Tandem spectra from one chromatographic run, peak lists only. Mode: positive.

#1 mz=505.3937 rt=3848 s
487.5461 / 100
253.1680 / 87
412.1149 / 40
311.0972 / 39
449.1902 / 36
446.4428 / 35
271.1201 / 33
445.2999 / 31
340.9618 / 31
251.2593 / 29
354.3475 / 28
279.2524 / 25
482.3699 / 25
259.3043 / 23
503.1969 / 19
427.1343 / 17
464.3209 / 17
459.4069 / 17
263.3305 / 16
443.3748 / 16
352.2216 / 15
469.2079 / 14

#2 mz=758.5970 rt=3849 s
392.2808 / 100
364.2712 / 74
420.2967 / 54
740.6439 / 38
395.3435 / 28
367.3254 / 26
503.0754 / 11
280.9789 / 10
339.2771 / 10
184.0039 / 10
429.0518 / 7
617.5985 / 5

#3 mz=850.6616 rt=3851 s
807.6342 / 100
709.6511 / 51
184.0140 / 38
791.6689 / 36
790.9827 / 8
727.7378 / 8

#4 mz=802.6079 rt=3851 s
184.0062 / 100
661.6760 / 42
184.9996 / 27
186.0632 / 14
759.5778 / 13
784.6012 / 8
785.5422 / 7
679.8461 / 6
783.8203 / 5
746.3778 / 5
743.4830 / 5
414.3932 / 4

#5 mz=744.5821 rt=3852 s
184.0012 / 100
474.4034 / 25
726.7021 / 21
727.7549 / 19
685.6704 / 16
684.4818 / 11
604.6528 / 10
490.3530 / 10
603.5809 / 7
505.2737 / 7
686.6967 / 7
563.1313 / 6
473.3855 / 6
481.3965 / 5
580.5333 / 5
475.3387 / 5
642.0255 / 5
552.5474 / 5
671.3669 / 4
714.8815 / 4

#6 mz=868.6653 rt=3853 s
184.0527 / 100
809.6643 / 28
781.7240 / 17
783.6350 / 15
825.6700 / 14
770.8362 / 12
661.5222 / 12
683.6926 / 12
464.4639 / 11
808.4124 / 10
850.4503 / 9
490.4339 / 9
810.7367 / 9
851.3287 / 8
207.9202 / 7
780.7177 / 5

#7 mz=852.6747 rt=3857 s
793.6097 / 100
184.0308 / 87
809.7423 / 56
711.8123 / 49
669.6284 / 15
834.7561 / 8
667.5364 / 7
808.8030 / 7
185.0657 / 7
729.7783 / 6

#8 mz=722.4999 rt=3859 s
184.0486 / 100
705.6376 / 78
185.1143 / 23
599.7124 / 23
625.6516 / 21
704.5554 / 16
706.6418 / 15
612.5283 / 12
714.2469 / 12
603.6136 / 12
663.7147 / 11
186.1245 / 11
648.5001 / 9
662.6222 / 9
299.2370 / 7
607.8102 / 7
327.2757 / 7
687.5881 / 7
505.2535 / 6
564.6053 / 6
259.2852 / 6
575.9442 / 6

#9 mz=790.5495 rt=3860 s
644.7758 / 100
731.6407 / 83
184.1253 / 80
747.1943 / 70
666.7683 / 59
748.6246 / 28
580.7966 / 27
579.4949 / 26
605.6359 / 25
608.6307 / 22
730.5885 / 22
535.0381 / 22
505.3728 / 22
507.1834 / 21
423.2693 / 20
275.8560 / 20
702.7089 / 17
327.2819 / 15
773.7329 / 15
775.9053 / 14
692.8745 / 13
478.2949 / 13

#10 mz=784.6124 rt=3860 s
184.0705 / 100
393.3311 / 27
395.3463 / 10
146.9796 / 7
339.2844 / 6
392.2875 / 5

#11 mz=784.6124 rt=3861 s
725.6219 / 100
784.6157 / 90
725.0140 / 15
766.5829 / 12
183.8804 / 11
446.3703 / 9
392.3937 / 8
546.5355 / 8
726.2875 / 7
767.4618 / 7
710.5068 / 6
390.2197 / 6
741.4927 / 6
577.6978 / 5
667.3398 / 5
600.5822 / 5
429.4473 / 4
630.9483 / 4

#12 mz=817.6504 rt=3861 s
184.0134 / 100
185.1289 / 14
758.5332 / 12
799.8854 / 11
533.4485 / 4

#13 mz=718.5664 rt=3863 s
184.0890 / 100
701.7229 / 31
700.7711 / 30
593.5583 / 27
577.6487 / 12
579.6611 / 10
185.0624 / 7
463.4536 / 7
693.5483 / 7
682.7638 / 7
384.3175 / 6
621.6781 / 6
618.9356 / 6
477.4876 / 6
663.3440 / 6
573.3848 / 6
537.6782 / 6
461.3511 / 6
690.6748 / 5
402.3913 / 4
370.3018 / 4
479.3648 / 4

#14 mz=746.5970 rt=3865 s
184.0559 / 100
463.3962 / 33
728.0870 / 24
728.9094 / 20
722.7971 / 16
686.0747 / 14
718.0529 / 13
574.5123 / 10
690.7982 / 10
489.4973 / 10
505.1917 / 9
658.4370 / 9
447.2394 / 9
673.9469 / 8
563.7700 / 8
379.1924 / 8
465.3532 / 8
464.6988 / 7
564.8965 / 7
476.3773 / 7
433.3285 / 6
635.4659 / 6

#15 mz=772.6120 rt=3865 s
184.0084 / 100
713.5104 / 20
504.3168 / 7
712.6001 / 5
508.3834 / 4

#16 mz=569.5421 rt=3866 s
551.3852 / 100
457.3490 / 83
560.2067 / 28
429.2257 / 24
505.3395 / 23
552.4835 / 22
345.1810 / 22
413.4903 / 19
481.4648 / 17
338.7657 / 13
340.2652 / 12
469.3054 / 12
513.4559 / 9
430.1804 / 9
511.5109 / 9
509.2107 / 8
537.5693 / 8
346.3557 / 8
326.1605 / 8
327.1983 / 8
533.4738 / 7
407.3246 / 7

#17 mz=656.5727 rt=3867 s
439.3718 / 100
411.3409 / 22
183.1716 / 22
109.0997 / 20
95.0843 / 18
467.4025 / 17
155.1406 / 5
123.1152 / 5
262.2491 / 5

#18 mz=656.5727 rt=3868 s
439.3978 / 100
411.5054 / 24
467.5023 / 21
638.7030 / 19
639.6561 / 8
485.2997 / 5
383.3854 / 4
495.4803 / 4
262.2394 / 4

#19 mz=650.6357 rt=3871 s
632.6248 / 100
284.2908 / 45
266.2805 / 23
302.3011 / 9
614.6141 / 7

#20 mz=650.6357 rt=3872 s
632.6620 / 100
633.5601 / 23
284.3471 / 6
642.1835 / 6
448.1705 / 4

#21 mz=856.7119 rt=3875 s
813.6694 / 100
183.9927 / 100
715.8176 / 40
797.7314 / 30
796.7147 / 18
838.9019 / 12
769.5677 / 11
838.1787 / 10
733.6649 / 10
771.6887 / 8
839.6799 / 5
811.3640 / 5
798.6716 / 5

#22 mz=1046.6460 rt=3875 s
117.0682 / 100
389.0292 / 24
329.9543 / 15
388.0259 / 11
328.9559 / 11
91.0529 / 10
390.0257 / 10
131.0844 / 8
184.0701 / 8
845.5735 / 7
413.9546 / 7
115.0525 / 7
589.0837 / 5
546.1564 / 5
295.8474 / 5
187.9017 / 4
752.6419 / 4

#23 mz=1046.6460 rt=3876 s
987.6847 / 100
986.8853 / 86
1028.9039 / 57
887.1748 / 53
959.6477 / 52
878.7133 / 46
986.0762 / 44
898.8091 / 33
795.6124 / 32
413.8550 / 31
782.7357 / 26
850.9559 / 24
942.9824 / 24
873.7372 / 23
957.7092 / 22
389.1132 / 19
1000.0742 / 18
789.5076 / 17
863.5621 / 17
297.2623 / 16
418.4421 / 16
450.9892 / 16

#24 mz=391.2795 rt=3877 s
149.0090 / 100
294.2547 / 81
373.3523 / 75
279.2085 / 65
333.0360 / 45
299.2390 / 28
135.1591 / 23
347.3988 / 19
261.0948 / 19
189.2098 / 18
331.2903 / 16
281.1053 / 15
221.2601 / 14
317.3397 / 13
263.1786 / 12
107.1082 / 11
348.1522 / 10
289.1320 / 9
303.1559 / 9
259.1165 / 7
166.9861 / 7
363.2898 / 7

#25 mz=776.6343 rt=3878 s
184.0473 / 100
776.6451 / 50
185.0509 / 21
652.6379 / 17
733.6290 / 9
186.2323 / 7

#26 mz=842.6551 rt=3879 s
184.0061 / 100
825.5139 / 28
787.4294 / 15
720.8184 / 14
784.2092 / 14
794.2690 / 11
788.4484 / 11
504.4522 / 10
745.6362 / 9
784.8676 / 8
559.4681 / 8
545.6422 / 7
756.6432 / 7
801.1938 / 7
770.7781 / 6
293.3311 / 6
749.4169 / 6
620.8143 / 6
786.7382 / 6
731.5950 / 6
752.9642 / 5
464.3793 / 5

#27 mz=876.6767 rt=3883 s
735.7197 / 100
833.6815 / 74
184.1035 / 52
817.7538 / 44
858.7770 / 13
832.8683 / 11
867.3115 / 10
816.7137 / 8
859.7365 / 7
753.7351 / 7
592.4147 / 6
492.4778 / 6
734.9070 / 5
736.6940 / 5
526.5483 / 4
693.6304 / 4

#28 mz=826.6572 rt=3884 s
184.0334 / 100
767.6208 / 32
808.8234 / 8
807.7644 / 5
817.2023 / 5
783.3243 / 4
645.4022 / 4

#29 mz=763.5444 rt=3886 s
184.0340 / 100
639.6678 / 32
617.6993 / 23
185.0136 / 16
578.6737 / 13
745.4406 / 12
664.5571 / 6
665.5828 / 6
703.5603 / 6
746.5812 / 5

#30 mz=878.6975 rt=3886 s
184.0706 / 100
878.6938 / 34
124.9981 / 7

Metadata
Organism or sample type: Homo sapiens
Acquired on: LTQ Orbitrap Velos
Sample: extract: MPLEx chloroform/methanol, organic phase (lipids); strain: Calu-3; material: cultured lung cells, lipid extract; method: lipidomics LC-MS/MS, positive mode, C18 column, LTQ Orbitrap Velos; treatment: pandemic H1N1 influenza virus (Cal04); time: 0 h
Dataset: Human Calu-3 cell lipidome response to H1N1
